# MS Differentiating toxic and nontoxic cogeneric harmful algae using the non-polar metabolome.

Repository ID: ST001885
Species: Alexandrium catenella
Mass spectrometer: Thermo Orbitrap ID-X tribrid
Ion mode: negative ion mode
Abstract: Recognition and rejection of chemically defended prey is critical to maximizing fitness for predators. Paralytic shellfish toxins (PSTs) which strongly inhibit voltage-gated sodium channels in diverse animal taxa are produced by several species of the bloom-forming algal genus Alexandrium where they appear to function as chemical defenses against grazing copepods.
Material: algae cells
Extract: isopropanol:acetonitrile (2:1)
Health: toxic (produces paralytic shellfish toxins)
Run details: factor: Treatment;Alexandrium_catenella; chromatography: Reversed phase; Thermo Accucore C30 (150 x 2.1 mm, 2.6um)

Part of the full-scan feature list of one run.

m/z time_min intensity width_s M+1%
1438.873 7.06 1.2e5 4 51
1173.781 7.06 1.1e5 4 71
1231.841 7.07 3.0e5 4 84
1840.463 7.07 1.7e5 3 119
1839.463 7.07 8.7e4 3 -
1273.812 7.07 8.5e4 3 75
953.731 7.08 1.7e5 3 56
759.760 7.08 1.7e5 4 43
1111.767 7.08 1.1e5 4 72
1197.899 7.08 8.4e4 6 83
831.636 7.09 2.3e5 3 50
1215.888 7.09 1.1e5 3 90
1031.745 7.09 9.4e4 3 46
1596.119 7.10 4.2e5 3 112
979.746 7.10 2.8e5 4 80
958.751 7.10 2.3e5 3 59
1290.935 7.10 1.2e5 3 93
1102.776 7.10 9.9e4 3 73
1137.784 7.11 1.1e5 3 49
713.574 7.12 5.0e5 2 43
1259.851 7.12 1.5e5 7 109
781.562 7.12 1.5e5 2 -
712.578 7.12 1.3e5 2 -
931.725 7.12 1.1e5 3 -
499.021 7.12 8.8e4 16 -
1355.896 7.13 3.5e5 3 94
609.594 7.13 3.2e5 3 41
1060.804 7.13 1.8e5 3 78
1133.804 7.13 8.9e4 4 65
907.725 7.14 1.5e5 3 64
1343.024 7.14 8.9e4 4 -
1037.780 7.15 3.5e5 5 57
180.973 7.16 2.0e5 6 -
257.052 7.16 1.7e5 10 -
437.043 7.16 9.0e4 10 -
913.657 7.17 2.2e5 4 63
479.091 7.17 1.3e5 19 -
955.725 7.19 3.3e5 7 62
1007.756 7.20 4.6e5 7 72
1011.571 7.20 4.1e5 3 -
1381.912 7.20 1.1e5 4 99
401.005 7.21 8.9e4 14 -
1041.720 7.22 1.2e5 4 79
397.889 7.22 8.4e4 8 -
922.402 7.23 4.0e5 3 42
158.975 7.23 3.5e5 3 -
305.023 7.23 8.5e4 21 -
1465.901 7.24 2.9e5 4 84
958.751 7.24 1.3e5 3 -
226.995 7.24 8.5e4 22 -
965.746 7.25 9.5e4 9 -
1431.928 7.25 8.9e4 3 75
1036.804 7.27 8.7e4 3 61
1624.151 7.27 5.0e5 3 97
351.008 7.28 8.4e4 12 -
1433.943 7.29 2.3e5 4 108
1139.799 7.31 2.6e5 4 79
1383.928 7.32 3.8e5 3 90
316.948 7.32 1.0e5 18 -
1067.736 7.33 1.1e5 4 64
776.434 7.33 1.0e5 4 -
368.999 7.33 8.5e4 20 -
1371.056 7.34 1.1e5 4 91
941.688 7.35 9.0e4 3 -
248.961 7.38 4.3e5 18 -
1570.078 7.38 2.2e5 4 80
935.756 7.38 1.9e5 4 66
1409.944 7.38 1.5e5 3 77
1039.796 7.38 1.2e5 4 78
593.082 7.39 1.1e5 19 -
1213.867 7.40 2.6e5 4 94
1187.851 7.40 1.4e5 4 81
231.932 7.43 2.0e5 6 -
967.704 7.44 2.4e5 4 68
1552.011 7.46 1.3e5 6 -
1588.086 7.48 1.6e5 4 128
1411.960 7.50 1.9e5 5 101
1569.980 7.50 1.0e5 8 122
1453.932 7.51 2.3e5 3 85
1061.804 7.51 9.4e4 10 78
158.975 7.53 1.4e5 5 -
880.741 7.53 8.9e4 3 57
1488.054 7.53 2.1e5 4 108
950.433 7.53 1.5e5 3 49
1635.167 7.54 1.1e5 3 107
1598.109 7.59 1.7e5 4 89
1399.966 7.61 1.9e5 4 70
593.082 7.62 9.1e4 13 -
1435.993 7.65 1.3e5 4 108
969.720 7.65 1.1e5 5 71
1616.117 7.69 3.3e5 3 103
1502.069 7.70 1.3e5 3 100
363.024 7.75 9.1e4 7 -
995.735 7.76 2.7e5 6 79
1021.751 7.76 2.1e5 5 76
1516.085 7.80 8.9e4 6 84
1427.998 7.84 5.1e5 4 81
921.719 7.92 3.6e5 5 64
895.704 7.93 1.2e5 5 58
351.008 7.99 8.6e4 16 -
218.989 8.00 9.0e4 7 -
1390.008 8.01 1.2e5 4 84
593.082 8.01 8.9e4 7 -
158.975 8.02 9.5e4 8 -
218.989 8.05 8.4e4 11 -
326.988 8.06 9.3e4 127 -
1227.861 8.06 1.4e5 4 93
368.999 8.09 9.6e4 9 -
1456.029 8.10 4.6e5 6 92
369.035 8.12 9.0e4 108 -
241.011 8.15 1.3e5 51 -
194.989 8.15 1.0e5 11 -
236.996 8.16 9.5e4 35 -
1075.798 8.17 1.2e5 4 75
351.008 8.18 8.8e4 2 -
419.032 8.20 1.4e5 147 -
384.935 8.20 1.0e5 6 -
351.008 8.20 8.3e4 2 -
174.956 8.21 1.2e5 110 -
975.766 8.25 1.4e5 6 66
951.757 8.25 8.9e4 6 -
949.751 8.29 3.5e5 7 64
923.735 8.31 8.7e4 4 69
844.595 8.32 2.8e5 2 -
437.043 8.33 1.3e5 11 -
226.995 8.33 1.2e5 114 -
479.091 8.33 2.0e5 45 -
547.022 8.36 1.1e5 10 -
1011.571 8.37 1.4e5 4 -
569.022 8.37 1.1e5 179 -
351.008 8.38 9.5e4 6 -
384.935 8.39 1.6e5 6 -
452.923 8.39 1.4e5 4 -
593.082 8.39 1.0e5 5 -
519.027 8.40 1.3e5 163 -
383.015 8.40 9.1e4 6 -
259.002 8.42 1.6e5 105 -
387.026 8.42 1.4e5 116 -
368.999 8.42 1.2e5 22 -
257.052 8.44 2.9e5 10 -
875.735 8.46 2.2e5 6 61
849.719 8.48 1.1e5 5 69
351.008 8.50 8.6e4 4 -
359.065 8.51 9.9e4 15 -
305.023 8.52 9.9e4 110 -
303.057 8.52 8.8e4 11 -
844.595 8.55 8.6e4 4 -
341.145 8.58 1.4e5 20 -
593.082 8.58 9.2e4 8 -
218.989 8.59 1.1e5 7 -
403.001 8.59 8.9e4 35 -
358.994 8.60 1.3e5 65 -
351.008 8.60 8.7e4 7 -
417.017 8.60 1.0e5 96 -
1181.877 8.61 1.1e5 6 87
469.030 8.63 1.5e5 164 -
397.889 8.65 1.0e5 21 -
291.008 8.66 1.7e5 115 -
192.989 8.67 1.3e5 148 -
401.005 8.69 9.2e4 52 -
951.767 8.69 9.2e4 3 48
551.034 8.70 1.1e5 99 -
323.013 8.73 1.6e5 109 -
533.006 8.73 8.4e4 66 -
437.023 8.73 1.6e5 115 -
401.005 8.75 9.0e4 5 -
351.008 8.78 8.5e4 6 -
384.935 8.79 2.9e5 6 -
452.923 8.79 2.5e5 6 -
158.975 8.79 1.1e5 8 -
520.911 8.79 1.0e5 3 -
218.989 8.79 9.9e4 17 -
316.948 8.80 3.8e5 20 -
368.999 8.80 9.6e4 9 -
319.002 8.81 8.8e4 9 -
601.029 8.83 1.3e5 163 -
250.995 8.83 1.2e5 22 -
300.098 8.83 1.1e5 11 -
209.004 8.83 8.8e4 60 -
300.102 8.84 1.0e5 10 -
903.766 8.87 2.3e5 7 65
877.751 8.88 9.9e4 5 68
257.052 8.91 2.9e5 9 -
345.104 8.92 4.8e5 10 11
405.071 8.92 1.9e5 11 -
303.057 8.92 1.0e5 9 -
180.973 8.93 3.7e5 42 -
308.998 8.94 1.5e5 163 -
483.009 8.94 1.2e5 77 -
276.992 8.95 1.2e5 52 -
273.017 8.95 1.0e5 110 -
447.028 8.95 9.1e4 79 -
316.948 8.99 4.9e5 21 -
405.017 8.99 1.9e5 161 -
423.007 8.99 1.5e5 107 -
633.036 8.99 1.1e5 112 -
844.595 9.00 1.8e5 2 -
811.464 9.00 1.4e5 2 -
408.992 9.02 1.0e5 58 -
513.036 9.02 8.4e4 36 -
391.001 9.08 1.7e5 97 -
242.987 9.09 9.1e4 108 -
401.005 9.10 9.7e4 33 -
433.012 9.13 1.2e5 132 -
563.032 9.13 9.3e4 108 -
529.031 9.13 8.6e4 159 -
449.023 9.14 8.7e4 131 -
306.919 9.15 1.1e5 17 -
368.999 9.15 1.1e5 12 -
440.998 9.15 1.0e5 95 -
445.012 9.16 8.4e4 140 -
384.935 9.17 4.0e5 18 -
238.932 9.18 9.0e4 18 -
452.923 9.19 4.9e5 18 9
520.911 9.19 3.2e5 8 -
158.975 9.19 1.8e5 17 -
442.894 9.19 1.7e5 7 -
510.882 9.19 1.4e5 7 -
368.999 9.19 9.2e4 4 -
588.897 9.20 2.2e5 7 -
578.868 9.20 1.0e5 6 -
351.008 9.20 8.8e4 8 -
656.885 9.21 9.8e4 6 -
487.020 9.22 1.6e5 170 -
374.906 9.22 1.2e5 17 -
615.045 9.23 8.6e4 54 -
180.989 9.24 8.6e4 163 -
455.014 9.25 1.7e5 175 -
355.019 9.26 1.9e5 152 -
337.029 9.27 1.2e5 96 -
537.018 9.27 1.2e5 124 -
501.036 9.27 1.2e5 111 -
515.016 9.27 1.0e5 38 -
376.985 9.27 9.9e4 40 -
497.025 9.27 8.8e4 70 -
405.071 9.28 1.3e5 8 -
451.039 9.28 1.2e5 161 -
437.043 9.28 9.9e4 7 -
531.027 9.28 8.6e4 40 -
257.052 9.29 2.2e5 5 -
373.010 9.29 2.0e5 183 -
479.091 9.29 1.6e5 7 -
905.782 9.29 9.6e4 3 55
359.065 9.29 9.4e4 7 -
368.999 9.29 9.4e4 24 -
345.104 9.30 3.0e5 8 13
587.013 9.34 8.8e4 46 -
715.039 9.35 9.1e4 31 -
523.002 9.36 9.7e4 73 -
467.014 9.37 1.1e5 117 -
351.008 9.37 9.4e4 6 -
533.043 9.41 1.0e5 106 -
645.035 9.41 8.5e4 41 -
351.008 9.45 1.0e5 11 -
451.002 9.45 1.0e5 62 -
611.033 9.45 8.8e4 101 -
1666.961 9.45 8.5e4 36 -
218.989 9.46 1.3e5 16 -
332.998 9.46 1.1e5 65 -
353.004 9.46 9.5e4 85 -
565.011 9.47 9.0e4 61 -
389.005 9.47 8.6e4 7 -
341.004 9.48 1.8e5 155 -
551.037 9.49 1.4e5 9 -
283.001 9.49 9.1e4 116 -
583.038 9.61 1.1e5 174 -
597.017 9.62 1.1e5 45 -
619.020 9.63 1.1e5 156 -
581.022 9.64 9.1e4 83 -
351.008 9.64 8.8e4 7 -
268.986 9.68 1.0e5 97 -
368.999 9.68 8.5e4 7 -
629.024 9.73 8.9e4 96 -
435.007 9.76 1.0e5 159 -
551.037 9.78 1.3e5 16 -
697.048 9.78 8.7e4 112 -
204.989 9.81 1.3e5 168 -
351.008 9.81 9.1e4 8 -
401.005 9.82 9.5e4 48 -
565.047 9.82 8.6e4 126 -
431.012 9.82 8.6e4 32 -
593.082 9.83 2.0e5 36 -
675.046 9.85 8.5e4 89 -
370.994 9.86 8.9e4 41 -
173.435 9.87 8.5e4 80 -
647.052 9.88 8.4e4 112 -
368.999 9.89 9.2e4 13 -
485.005 9.89 8.7e4 58 -
549.018 9.91 9.9e4 37 -
505.011 9.94 1.4e5 166 -
465.018 9.95 1.2e5 114 -
350.988 9.95 9.2e4 73 -
389.005 9.96 8.6e4 36 -
665.042 10.02 9.1e4 31 -
473.005 10.04 1.2e5 131 -
651.026 10.10 8.7e4 133 -
1665.958 10.12 1.9e5 303 -
1765.951 10.14 1.4e5 249 -
368.999 10.14 8.5e4 12 -
645.056 10.65 9.6e4 67 -
444.891 10.68 1.1e5 97 -
636.827 10.82 1.5e5 85 -
623.113 10.88 9.6e4 98 -
578.868 10.91 4.0e5 91 -
784.828 11.00 9.6e4 79 -
611.095 11.00 9.0e4 108 -
1566.966 11.01 1.1e5 24 -
774.799 11.01 1.0e5 43 -
631.040 11.01 9.1e4 44 -
706.812 11.02 1.1e5 54 -
704.815 11.03 1.5e5 82 -
238.932 11.10 1.1e5 92 -
643.059 11.14 9.3e4 83 -
659.071 11.19 1.0e5 114 -
306.919 11.20 1.9e5 94 -
248.961 11.21 4.8e5 17 -
609.098 11.21 1.1e5 31 -
595.082 11.24 8.8e4 58 -
173.435 11.31 8.4e4 36 -
840.790 11.33 1.1e5 74 -
442.894 11.36 3.1e5 98 -
638.824 11.36 9.5e4 83 -
609.557 11.36 8.8e4 18 -
510.882 11.37 3.4e5 98 -
908.778 11.43 8.7e4 47 -
568.839 11.44 1.4e5 88 -
173.436 11.44 8.4e4 10 -
646.856 11.46 3.6e5 86 -
772.802 11.46 1.4e5 79 -
580.865 11.50 1.3e5 85 -
512.879 11.55 1.2e5 63 -
374.906 11.57 2.0e5 96 -
570.837 11.59 9.6e4 83 -
233.005 11.61 9.0e4 36 -
716.841 11.62 1.1e5 77 -
500.853 11.62 1.1e5 95 -
657.075 11.62 9.3e4 47 -
648.853 11.63 1.4e5 32 -
782.831 11.64 3.2e5 76 -
625.110 11.66 1.0e5 75 -
714.844 11.67 3.6e5 86 13
918.806 11.68 2.1e5 12 -
986.794 11.69 1.6e5 7 -
685.864 11.69 1.1e5 6 -
218.989 11.69 9.5e4 128 -
850.819 11.70 2.3e5 76 23
651.871 11.70 8.6e4 8 -
320.998 11.71 1.1e5 8 -
1054.781 11.71 1.1e5 7 -
719.858 11.71 1.0e5 8 34
1025.802 11.71 9.1e4 6 -
787.846 11.72 1.4e5 3 -
351.007 11.72 1.0e5 2 -
519.027 11.72 9.9e4 11 -
501.036 11.72 8.6e4 11 -
355.019 11.73 1.7e5 9 -
437.023 11.73 1.4e5 8 -
753.852 11.73 1.3e5 6 -
419.032 11.73 1.2e5 7 -
387.026 11.73 1.2e5 11 -
808.834 11.73 9.8e4 8 -
433.012 11.73 9.1e4 9 -
533.043 11.73 9.1e4 9 -
996.823 11.74 4.5e5 6 -
758.866 11.74 2.8e5 6 -
1132.798 11.74 2.1e5 6 -
894.841 11.74 2.0e5 6 -
423.007 11.74 1.7e5 9 -
1200.785 11.74 1.6e5 5 -
276.992 11.74 1.4e5 6 -
469.030 11.74 1.4e5 8 -
323.013 11.74 1.3e5 14 -
358.994 11.74 1.3e5 8 -
220.984 11.74 1.3e5 6 -
345.104 11.74 1.3e5 9 -
194.989 11.74 9.6e4 12 -
383.014 11.74 9.6e4 8 -
273.017 11.74 9.6e4 10 -
725.374 11.74 9.5e4 7 -
672.859 11.74 9.4e4 9 -
793.362 11.74 9.1e4 6 -
173.436 11.74 8.6e4 9 -
1404.748 11.74 8.5e4 3 -
826.854 11.75 3.1e5 6 -
1064.810 11.75 3.0e5 6 20
405.017 11.75 1.8e5 7 -
1030.816 11.75 1.6e5 6 -
1098.804 11.75 1.5e5 4 -
991.809 11.75 1.0e5 4 -
929.337 11.75 9.1e4 5 113
1766.954 11.75 8.6e4 5 -
962.829 11.76 1.5e5 6 -
1166.792 11.76 1.1e5 5 -
1268.773 11.76 1.1e5 7 -
337.029 11.76 1.0e5 11 -
622.891 11.76 9.4e4 7 -
1234.779 11.76 8.6e4 5 -
180.973 11.77 2.9e5 9 -
690.879 11.77 2.8e5 7 -
259.002 11.77 1.4e5 12 -
